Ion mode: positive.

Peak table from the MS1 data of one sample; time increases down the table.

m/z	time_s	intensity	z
501.377	471	4.1e3	1
600.404	471	2.8e3	-
329.231	471	2.5e3	-
351.226	471	1.5e4	1
289.250	471	7.8e3	1
419.215	471	3.4e3	-
457.350	472	5.9e3	1
248.059	472	3.4e3	-
300.288	472	3.2e3	-
452.390	472	2.6e3	-
371.099	472	1.5e4	1
355.068	472	1.2e4	1
199.188	472	7.9e3	-
452.395	472	2.7e3	-
98.960	473	1.5e4	-
560.128	473	1.2e4	-
387.304	473	5.2e3	1
236.070	473	4.4e3	-
369.295	473	3.9e3	-
69.994	473	3.2e3	-
730.538	473	1.8e4	-
354.283	473	6.0e3	-
666.483	473	5.6e3	-
280.095	473	3.8e3	-
391.341	473	2.9e3	-
100.510	473	4.6e3	-
865.526	473	4.5e3	-
769.557	473	3.3e3	-
186.981	473	6.8e3	-
559.383	473	2.6e3	-
709.492	474	4.8e3	-
111.020	474	5.4e3	-
735.570	474	4.1e3	-
91.008	474	2.8e3	-
91.504	475	1.3e4	-
99.513	475	1.1e4	-
666.473	475	6.0e3	-
445.336	475	4.7e3	-
516.386	475	4.6e3	-
769.573	475	2.9e3	-
